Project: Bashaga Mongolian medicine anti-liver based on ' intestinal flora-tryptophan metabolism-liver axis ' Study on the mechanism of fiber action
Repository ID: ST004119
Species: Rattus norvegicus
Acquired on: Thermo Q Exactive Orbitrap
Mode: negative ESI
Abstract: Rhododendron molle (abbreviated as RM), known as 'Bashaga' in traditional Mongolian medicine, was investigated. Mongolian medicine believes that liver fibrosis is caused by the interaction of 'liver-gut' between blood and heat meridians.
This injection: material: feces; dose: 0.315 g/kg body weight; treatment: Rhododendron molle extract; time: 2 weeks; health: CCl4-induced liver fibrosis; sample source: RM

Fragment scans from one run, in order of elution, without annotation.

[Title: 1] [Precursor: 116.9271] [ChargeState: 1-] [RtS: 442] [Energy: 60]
#m/z (Th)  intensity
99.924  999
100.924  100
116.927  145

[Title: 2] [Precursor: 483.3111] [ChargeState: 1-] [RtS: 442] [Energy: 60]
#m/z (Th)  intensity
78.957  999
267.205  540
273.234  560
287.717  541
318.043  683
348.180  602

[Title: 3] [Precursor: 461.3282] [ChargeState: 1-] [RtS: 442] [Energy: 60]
#m/z (Th)  intensity
57.918  187
63.786  205
75.029  232
83.434  214
92.342  999
95.593  224
275.535  214
415.744  246

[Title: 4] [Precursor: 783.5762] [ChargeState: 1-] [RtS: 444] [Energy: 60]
#m/z (Th)  intensity
131.025  490
135.087  426
212.928  448
336.245  467
348.009  527
391.285  999

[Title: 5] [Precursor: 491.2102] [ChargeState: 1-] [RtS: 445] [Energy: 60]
#m/z (Th)  intensity
61.987  999
71.954  632
110.878  662
213.226  684

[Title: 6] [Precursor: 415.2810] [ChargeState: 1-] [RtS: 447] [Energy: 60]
#m/z (Th)  intensity
58.028  149
72.044  99
74.023  392
87.055  999
96.958  58
97.039  64
99.055  800
115.050  126
330.388  69

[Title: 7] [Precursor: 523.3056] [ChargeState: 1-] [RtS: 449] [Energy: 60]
#m/z (Th)  intensity
78.958  965
79.956  467
96.959  999
172.903  109

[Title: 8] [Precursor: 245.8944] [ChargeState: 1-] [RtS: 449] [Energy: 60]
#m/z (Th)  intensity
61.987  999
63.991  20
92.342  101
94.732  21
166.406  20

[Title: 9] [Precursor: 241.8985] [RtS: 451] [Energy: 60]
#m/z (Th)  intensity
61.987  192
103.919  999

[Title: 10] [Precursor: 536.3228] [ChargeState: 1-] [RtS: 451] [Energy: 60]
#m/z (Th)  intensity
61.987  999
78.957  53
79.956  28
96.959  56
130.133  28
394.437  38

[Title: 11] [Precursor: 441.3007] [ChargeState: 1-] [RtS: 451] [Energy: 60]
#m/z (Th)  intensity
63.965  901
71.909  723
136.052  942
141.909  763
231.845  906
341.769  999

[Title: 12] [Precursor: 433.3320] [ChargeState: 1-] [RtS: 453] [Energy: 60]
#m/z (Th)  intensity
130.095  848
157.162  742
270.163  818
433.331  999

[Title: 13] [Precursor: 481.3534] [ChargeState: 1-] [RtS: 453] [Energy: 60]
#m/z (Th)  intensity
59.225  187
63.739  172
78.958  429
92.343  999
96.959  195
438.112  211

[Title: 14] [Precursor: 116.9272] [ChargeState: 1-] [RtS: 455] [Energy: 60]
#m/z (Th)  intensity
99.924  999
100.924  100
116.927  136

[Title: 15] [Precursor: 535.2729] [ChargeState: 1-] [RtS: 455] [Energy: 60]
#m/z (Th)  intensity
61.987  289
64.004  109
69.034  117
79.956  567
96.959  999
472.398  132

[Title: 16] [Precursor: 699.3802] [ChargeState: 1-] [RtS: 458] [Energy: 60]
#m/z (Th)  intensity
59.012  999
69.921  135
71.012  847
157.868  172
280.262  170
592.073  190

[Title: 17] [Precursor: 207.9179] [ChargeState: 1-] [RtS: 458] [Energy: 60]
#m/z (Th)  intensity
61.987  999
77.715  76
90.915  84
92.341  88
95.716  83
116.547  85
203.519  91

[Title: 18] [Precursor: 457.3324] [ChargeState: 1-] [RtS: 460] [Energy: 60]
#m/z (Th)  intensity
69.474  653
70.863  691
84.374  669
92.345  999
122.385  703
129.539  683
130.280  704
182.342  814
228.846  767
374.792  905

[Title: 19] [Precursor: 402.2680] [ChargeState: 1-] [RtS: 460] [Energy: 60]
#m/z (Th)  intensity
52.004  368
58.276  412
69.468  443
92.340  999
92.346  533
201.492  440
231.485  526

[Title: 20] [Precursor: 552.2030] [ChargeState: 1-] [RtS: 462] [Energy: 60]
#m/z (Th)  intensity
62.963  53
78.958  999
92.858  23
99.924  57
136.908  35
247.895  27
350.171  27
391.864  26
400.000  27
542.908  29

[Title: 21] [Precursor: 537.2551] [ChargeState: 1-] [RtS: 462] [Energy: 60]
#m/z (Th)  intensity
61.987  999
66.897  60
78.958  741
79.956  67
80.964  85
96.958  275
163.947  79

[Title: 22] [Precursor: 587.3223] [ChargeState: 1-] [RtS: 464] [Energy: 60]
#m/z (Th)  intensity
78.958  676
95.012  544
123.008  999
204.767  601
335.981  619
545.995  612

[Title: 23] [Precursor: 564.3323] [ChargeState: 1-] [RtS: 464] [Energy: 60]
#m/z (Th)  intensity
78.957  999
156.014  486
172.791  513
181.147  446
243.854  457
260.916  433
268.322  491
320.327  505
425.249  522
450.800  467

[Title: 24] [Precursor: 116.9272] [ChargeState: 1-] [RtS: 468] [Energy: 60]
#m/z (Th)  intensity
99.924  999
100.924  101
116.927  141

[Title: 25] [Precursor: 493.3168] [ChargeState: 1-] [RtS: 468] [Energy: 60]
#m/z (Th)  intensity
60.075  488
78.958  999
104.894  578
234.255  589
337.354  553

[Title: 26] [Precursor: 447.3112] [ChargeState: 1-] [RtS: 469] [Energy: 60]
#m/z (Th)  intensity
83.529  366
92.341  999
92.346  479
98.516  442
236.699  378
263.501  387
304.448  495
342.252  464
386.268  410

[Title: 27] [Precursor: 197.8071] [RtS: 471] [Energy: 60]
#m/z (Th)  intensity
59.078  24
61.987  190
68.084  23
91.125  24
103.919  24
160.841  431
162.838  999

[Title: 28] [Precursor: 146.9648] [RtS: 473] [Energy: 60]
#m/z (Th)  intensity
58.957  40
61.987  999
87.924  71

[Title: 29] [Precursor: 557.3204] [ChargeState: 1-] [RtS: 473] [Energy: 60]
#m/z (Th)  intensity
52.017  22
57.055  24
61.987  999
96.132  24
146.832  24
153.156  22
270.340  29
370.023  30
462.498  27

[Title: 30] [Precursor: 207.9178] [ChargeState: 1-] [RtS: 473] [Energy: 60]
#m/z (Th)  intensity
61.413  74
61.987  999
87.885  103
92.344  122
114.472  91
127.868  137
130.262  114

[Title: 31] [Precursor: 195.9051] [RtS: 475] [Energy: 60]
#m/z (Th)  intensity
61.987  186
103.919  999
160.841  162

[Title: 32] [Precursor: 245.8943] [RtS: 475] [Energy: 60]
#m/z (Th)  intensity
61.987  999

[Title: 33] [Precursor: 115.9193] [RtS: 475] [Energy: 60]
#m/z (Th)  intensity
99.924  999
100.924  25
115.919  80

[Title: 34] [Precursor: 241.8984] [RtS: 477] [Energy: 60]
#m/z (Th)  intensity
61.987  199
103.919  999

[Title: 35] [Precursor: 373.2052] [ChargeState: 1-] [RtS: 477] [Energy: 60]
#m/z (Th)  intensity
79.956  999

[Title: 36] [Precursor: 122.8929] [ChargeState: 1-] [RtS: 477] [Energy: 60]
#m/z (Th)  intensity
50.242  817
57.012  900
71.597  902
85.848  999

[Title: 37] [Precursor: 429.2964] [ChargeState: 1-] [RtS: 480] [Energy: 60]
#m/z (Th)  intensity
58.948  124
74.023  207
87.055  999
99.055  637
184.204  162

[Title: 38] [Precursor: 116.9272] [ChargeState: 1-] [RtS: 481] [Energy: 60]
#m/z (Th)  intensity
99.924  999
100.924  120
116.927  140

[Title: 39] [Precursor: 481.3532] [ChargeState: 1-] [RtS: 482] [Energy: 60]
#m/z (Th)  intensity
52.110  171
73.404  188
76.516  170
92.342  999
138.660  201
175.035  185
177.373  229
245.400  183
408.033  230
442.646  190

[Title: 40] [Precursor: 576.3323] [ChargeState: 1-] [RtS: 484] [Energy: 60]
#m/z (Th)  intensity
51.938  31
63.017  31
127.868  34
132.923  30
140.049  999
142.065  259
168.044  56
169.793  30
533.053  35
550.792  31

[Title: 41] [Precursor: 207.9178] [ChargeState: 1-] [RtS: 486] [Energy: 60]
#m/z (Th)  intensity
54.437  61
56.824  46
61.987  999
63.512  50
64.237  48
65.180  53
92.343  65
148.271  57
165.745  63
195.408  52

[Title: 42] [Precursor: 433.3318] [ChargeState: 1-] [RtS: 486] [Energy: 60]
#m/z (Th)  intensity
89.001  250
89.598  240
92.207  253
92.341  999
92.346  305
93.975  259
110.632  249
149.432  384
223.375  243
351.734  303

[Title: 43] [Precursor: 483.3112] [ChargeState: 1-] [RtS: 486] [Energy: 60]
#m/z (Th)  intensity
51.263  178
59.020  208
92.343  999
111.980  240
289.257  225

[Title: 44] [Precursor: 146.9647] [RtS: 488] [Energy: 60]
#m/z (Th)  intensity
58.957  33
61.987  999
87.924  74

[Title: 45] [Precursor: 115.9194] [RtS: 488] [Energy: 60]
#m/z (Th)  intensity
99.924  999
100.925  31
115.919  100

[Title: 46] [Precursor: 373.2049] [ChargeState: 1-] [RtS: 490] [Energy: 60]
#m/z (Th)  intensity
79.956  999

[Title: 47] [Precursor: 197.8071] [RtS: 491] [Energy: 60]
#m/z (Th)  intensity
61.987  351
69.899  43
100.075  44
160.840  352
162.838  999

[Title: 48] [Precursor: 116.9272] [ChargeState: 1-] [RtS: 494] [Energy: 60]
#m/z (Th)  intensity
99.924  999
100.924  127
116.927  126

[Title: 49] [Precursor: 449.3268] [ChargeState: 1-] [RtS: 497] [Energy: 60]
#m/z (Th)  intensity
51.670  290
57.222  251
61.987  679
68.045  249
83.049  272
92.344  999
93.640  267
97.272  282
102.792  269
106.592  293

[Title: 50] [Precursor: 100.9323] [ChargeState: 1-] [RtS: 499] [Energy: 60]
#m/z (Th)  intensity
99.924  999
100.924  96
100.932  47
100.960  52

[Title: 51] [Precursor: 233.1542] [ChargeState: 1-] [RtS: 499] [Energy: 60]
#m/z (Th)  intensity
62.980  85
98.107  103
99.924  130
110.900  113
120.142  102
217.123  236
233.154  999

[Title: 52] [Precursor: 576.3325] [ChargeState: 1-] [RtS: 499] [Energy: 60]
#m/z (Th)  intensity
68.949  49
81.016  50
128.948  49
140.049  999
142.065  292
168.044  90
197.179  52
219.748  54
225.776  51

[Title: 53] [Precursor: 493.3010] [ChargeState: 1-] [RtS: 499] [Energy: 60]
#m/z (Th)  intensity
78.958  999
142.116  700
216.065  677
327.730  868
431.378  850

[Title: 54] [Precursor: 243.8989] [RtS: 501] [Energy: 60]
#m/z (Th)  intensity
61.987  999
89.924  24
119.923  22

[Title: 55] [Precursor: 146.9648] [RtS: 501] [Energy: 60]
#m/z (Th)  intensity
61.987  999
87.924  34

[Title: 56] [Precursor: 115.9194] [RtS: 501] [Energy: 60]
#m/z (Th)  intensity
99.924  999
100.925  41
115.919  102

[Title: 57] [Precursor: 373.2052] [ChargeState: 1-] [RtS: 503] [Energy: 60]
#m/z (Th)  intensity
79.956  999
247.738  24

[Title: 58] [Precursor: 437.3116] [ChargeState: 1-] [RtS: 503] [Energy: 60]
#m/z (Th)  intensity
50.673  432
61.146  361
78.957  999
80.519  406
90.707  371
92.341  559
105.821  431
131.614  562
164.097  419
245.722  472

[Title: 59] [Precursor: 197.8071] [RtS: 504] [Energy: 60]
#m/z (Th)  intensity
61.987  234
138.854  24
160.841  421
162.838  999
163.839  25

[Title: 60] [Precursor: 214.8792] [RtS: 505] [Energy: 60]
#m/z (Th)  intensity
61.987  559
122.893  999
126.880  42
144.008  138

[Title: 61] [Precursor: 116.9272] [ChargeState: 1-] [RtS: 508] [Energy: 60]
#m/z (Th)  intensity
99.924  999
100.924  118
116.927  128

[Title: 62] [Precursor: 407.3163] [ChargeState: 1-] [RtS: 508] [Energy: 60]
#m/z (Th)  intensity
59.972  797
60.995  835
67.014  722
98.086  945
358.154  999

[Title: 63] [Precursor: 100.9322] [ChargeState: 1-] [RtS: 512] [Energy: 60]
#m/z (Th)  intensity
71.982  164
91.861  155
100.932  999

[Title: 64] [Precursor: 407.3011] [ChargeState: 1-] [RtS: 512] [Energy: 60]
#m/z (Th)  intensity
51.721  397
92.135  561
92.340  999
92.346  944
116.683  477
128.065  452
328.122  449
381.482  445

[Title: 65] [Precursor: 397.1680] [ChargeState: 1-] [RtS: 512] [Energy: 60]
#m/z (Th)  intensity
62.688  112
67.211  96
74.023  109
92.341  317
99.819  123
99.924  999
116.927  503
143.272  109
168.635  138

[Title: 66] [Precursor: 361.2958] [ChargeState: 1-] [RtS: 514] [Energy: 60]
#m/z (Th)  intensity
59.012  999
89.011  895
91.905  883
96.096  794
99.959  956
112.863  821

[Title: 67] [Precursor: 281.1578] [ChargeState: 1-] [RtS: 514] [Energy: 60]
#m/z (Th)  intensity
58.773  185
65.117  164
82.770  184
92.343  999
129.970  205
130.243  215
134.891  208
140.493  196
252.268  218

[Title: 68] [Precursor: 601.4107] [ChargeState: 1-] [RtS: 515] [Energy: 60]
#m/z (Th)  intensity
83.066  933
150.857  999
226.967  905
444.852  998

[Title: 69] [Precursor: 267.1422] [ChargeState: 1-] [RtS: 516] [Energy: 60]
#m/z (Th)  intensity
60.047  166
78.902  215
112.894  199
146.886  212
164.030  293
206.077  323
207.084  999

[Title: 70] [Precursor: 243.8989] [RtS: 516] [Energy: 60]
#m/z (Th)  intensity
61.987  999

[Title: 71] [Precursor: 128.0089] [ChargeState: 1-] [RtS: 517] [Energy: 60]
#m/z (Th)  intensity
75.501  347
78.862  432
91.202  343
92.339  739
92.345  999
97.251  401
98.140  404

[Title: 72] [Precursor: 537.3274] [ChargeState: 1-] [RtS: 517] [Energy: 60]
#m/z (Th)  intensity
61.987  651
78.957  999
79.956  673
96.959  835
101.928  543
137.840  564
293.182  595
426.096  653
507.385  739

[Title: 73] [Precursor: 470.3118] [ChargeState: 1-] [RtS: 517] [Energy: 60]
#m/z (Th)  intensity
61.987  999
66.051  29
71.087  37
127.163  42
251.974  37
265.328  36
296.099  39
405.958  39
417.949  39

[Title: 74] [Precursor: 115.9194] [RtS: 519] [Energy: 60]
#m/z (Th)  intensity
99.924  999
100.924  32
115.919  89

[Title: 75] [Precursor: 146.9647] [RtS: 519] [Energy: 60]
#m/z (Th)  intensity
58.957  27
61.987  999
87.924  55

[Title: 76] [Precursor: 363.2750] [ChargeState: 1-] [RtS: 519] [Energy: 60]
#m/z (Th)  intensity
56.911  580
57.029  561
99.924  999
270.749  776

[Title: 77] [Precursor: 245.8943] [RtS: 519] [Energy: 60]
#m/z (Th)  intensity
61.987  999
92.344  26

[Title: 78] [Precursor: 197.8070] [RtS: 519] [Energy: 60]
#m/z (Th)  intensity
61.987  360
76.944  60
160.841  314
162.838  999
166.134  71

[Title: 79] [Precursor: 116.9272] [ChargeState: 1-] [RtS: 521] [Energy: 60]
#m/z (Th)  intensity
99.924  999
100.924  122
116.927  138

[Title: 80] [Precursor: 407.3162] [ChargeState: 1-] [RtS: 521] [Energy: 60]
#m/z (Th)  intensity
73.028  272
81.033  353
121.076  233
160.898  280
407.316  999

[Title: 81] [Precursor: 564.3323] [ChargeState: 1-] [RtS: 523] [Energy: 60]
#m/z (Th)  intensity
61.987  346
116.049  999
140.083  121
144.044  752
170.989  119
264.325  111
388.670  133
481.003  114
517.581  114
521.002  141

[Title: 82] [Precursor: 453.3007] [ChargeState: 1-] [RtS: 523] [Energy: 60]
#m/z (Th)  intensity
56.065  801
57.062  950
236.217  887
241.959  898
407.445  999

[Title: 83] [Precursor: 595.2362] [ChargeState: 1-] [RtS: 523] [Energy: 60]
#m/z (Th)  intensity
95.133  581
122.893  999
236.734  599
474.651  646
521.066  639
587.061  761

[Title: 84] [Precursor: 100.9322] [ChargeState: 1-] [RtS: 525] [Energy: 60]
#m/z (Th)  intensity
82.966  87
100.932  999

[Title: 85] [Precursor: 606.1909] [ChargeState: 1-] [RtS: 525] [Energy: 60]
#m/z (Th)  intensity
61.987  162
62.935  125
125.872  695
127.869  999
159.859  223
192.066  153
334.017  153
389.461  161
492.842  170
532.423  155

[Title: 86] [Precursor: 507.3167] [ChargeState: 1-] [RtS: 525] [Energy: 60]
#m/z (Th)  intensity
50.701  385
50.812  422
68.025  471
68.288  435
75.581  460
92.340  999
92.345  983
134.254  454
271.813  455
286.143  521

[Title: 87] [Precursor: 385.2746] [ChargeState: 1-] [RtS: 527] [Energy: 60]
#m/z (Th)  intensity
99.924  622
135.044  999
219.039  422
235.876  466
299.085  521

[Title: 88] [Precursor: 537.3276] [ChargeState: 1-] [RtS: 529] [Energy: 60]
#m/z (Th)  intensity
55.264  317
58.544  336
61.987  442
75.158  370
92.342  999
116.579  514
127.447  436
280.216  446
286.984  439

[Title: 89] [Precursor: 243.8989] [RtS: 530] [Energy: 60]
#m/z (Th)  intensity
61.987  999

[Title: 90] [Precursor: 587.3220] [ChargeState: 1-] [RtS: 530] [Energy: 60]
#m/z (Th)  intensity
61.987  756
66.912  758
80.085  778
127.826  774
257.984  999
272.853  919
414.478  876
536.403  970

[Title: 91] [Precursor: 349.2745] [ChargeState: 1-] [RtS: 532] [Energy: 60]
#m/z (Th)  intensity
51.975  694
64.041  693
81.033  999
349.273  992

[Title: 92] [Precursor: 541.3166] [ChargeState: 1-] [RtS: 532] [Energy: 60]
#m/z (Th)  intensity
60.078  413
61.987  999
117.976  516
162.838  582
168.188  588
521.027  591

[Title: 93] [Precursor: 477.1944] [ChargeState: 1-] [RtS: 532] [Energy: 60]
#m/z (Th)  intensity
61.987  69
86.946  59
96.958  143
99.924  999
112.991  60
115.919  136
116.927  674
222.001  57

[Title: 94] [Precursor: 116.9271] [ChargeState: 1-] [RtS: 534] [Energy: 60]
#m/z (Th)  intensity
99.924  999
100.924  119
116.927  126

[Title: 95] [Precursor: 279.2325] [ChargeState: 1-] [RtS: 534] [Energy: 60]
#m/z (Th)  intensity
88.112  470
122.158  521
186.205  470
279.232  999

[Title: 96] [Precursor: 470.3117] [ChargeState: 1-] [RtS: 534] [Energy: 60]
#m/z (Th)  intensity
61.987  999
74.034  37
137.181  37
306.756  40
366.099  37
428.996  38
448.005  46

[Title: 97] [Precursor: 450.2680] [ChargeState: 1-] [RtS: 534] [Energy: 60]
#m/z (Th)  intensity
63.961  999
71.913  225
84.044  252
99.985  446
157.963  200
232.801  226
255.769  223
278.924  218

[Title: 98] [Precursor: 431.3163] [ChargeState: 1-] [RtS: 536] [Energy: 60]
#m/z (Th)  intensity
51.478  621
56.679  688
57.033  606
69.151  805
144.983  826
146.330  999
295.650  859

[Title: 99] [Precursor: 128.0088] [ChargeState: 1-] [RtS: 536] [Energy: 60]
#m/z (Th)  intensity
50.712  589
73.246  676
86.334  790
92.343  999

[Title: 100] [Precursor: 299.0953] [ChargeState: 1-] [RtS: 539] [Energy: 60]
#m/z (Th)  intensity
99.924  999
100.924  63
115.919  49
116.927  996
117.927  57
154.981  38
277.983  38
295.707  36

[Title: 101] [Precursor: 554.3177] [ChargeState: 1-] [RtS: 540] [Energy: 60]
#m/z (Th)  intensity
61.987  999
71.974  49
90.923  49
95.964  52
260.936  51
404.236  54

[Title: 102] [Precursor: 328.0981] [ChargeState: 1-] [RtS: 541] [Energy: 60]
#m/z (Th)  intensity
61.987  98
92.022  46
99.924  999
293.320  53

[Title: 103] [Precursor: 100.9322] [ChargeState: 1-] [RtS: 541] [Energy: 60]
#m/z (Th)  intensity
99.924  999
100.924  104
100.932  60
100.959  25

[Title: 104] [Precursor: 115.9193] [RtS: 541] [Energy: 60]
#m/z (Th)  intensity
99.924  999
100.924  43
115.919  113

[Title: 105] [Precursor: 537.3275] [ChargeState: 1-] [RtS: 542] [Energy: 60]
#m/z (Th)  intensity
56.042  689
61.987  757
79.956  829
132.874  999
190.154  907
237.013  907
261.838  953
420.663  989

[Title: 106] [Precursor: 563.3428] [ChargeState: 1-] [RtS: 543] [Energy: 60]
#m/z (Th)  intensity
60.036  657
61.987  902
115.897  691
198.114  793
256.893  755
438.219  784
458.756  915
521.044  999

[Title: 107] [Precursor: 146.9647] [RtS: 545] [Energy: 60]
#m/z (Th)  intensity
58.957  25
61.987  999
87.924  52

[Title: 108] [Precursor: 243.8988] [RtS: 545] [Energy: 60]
#m/z (Th)  intensity
61.987  999
92.343  24

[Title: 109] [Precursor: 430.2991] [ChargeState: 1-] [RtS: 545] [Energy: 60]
#m/z (Th)  intensity
54.983  508
71.782  504
92.339  578
92.344  999
110.801  506
149.528  519
168.457  591
170.383  723
382.993  626

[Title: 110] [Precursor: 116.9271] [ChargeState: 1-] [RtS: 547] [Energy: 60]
#m/z (Th)  intensity
99.924  999
100.924  126
116.927  137

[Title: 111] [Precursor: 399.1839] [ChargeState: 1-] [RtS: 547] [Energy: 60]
#m/z (Th)  intensity
99.924  999
100.925  47
100.932  90
104.900  37
115.919  230
116.927  918
175.146  38
318.955  38
331.001  46
371.397  47

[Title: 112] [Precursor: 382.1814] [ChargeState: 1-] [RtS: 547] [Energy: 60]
#m/z (Th)  intensity
54.253  94
59.062  129
92.340  164
92.345  237
99.924  999
102.300  96
106.849  104
112.692  113
204.731  106

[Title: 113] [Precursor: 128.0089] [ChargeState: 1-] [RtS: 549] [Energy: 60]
#m/z (Th)  intensity
52.655  175
53.073  183
54.752  193
57.342  174
57.960  177
58.378  170
59.179  175
87.819  227
92.343  999
117.656  197

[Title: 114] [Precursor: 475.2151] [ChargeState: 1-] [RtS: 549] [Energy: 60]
#m/z (Th)  intensity
61.987  24
78.957  128
96.958  32
99.924  943
100.925  41
100.932  26
115.919  164
116.927  999
117.927  39
341.997  26

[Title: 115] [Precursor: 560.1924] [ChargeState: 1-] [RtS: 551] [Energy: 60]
#m/z (Th)  intensity
61.987  168
99.924  687
116.927  999
385.715  117

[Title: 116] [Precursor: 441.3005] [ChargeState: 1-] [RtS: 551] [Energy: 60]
#m/z (Th)  intensity
66.029  499
67.927  432
81.033  999
122.036  898
135.044  629
218.763  494
401.002  530
441.299  694

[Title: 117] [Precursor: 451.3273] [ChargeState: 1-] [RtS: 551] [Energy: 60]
#m/z (Th)  intensity
80.527  564
92.344  999
109.808  648
158.753  539
243.536  619

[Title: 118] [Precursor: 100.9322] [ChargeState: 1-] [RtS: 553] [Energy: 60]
#m/z (Th)  intensity
99.924  999
100.924  126
100.932  53
100.960  21
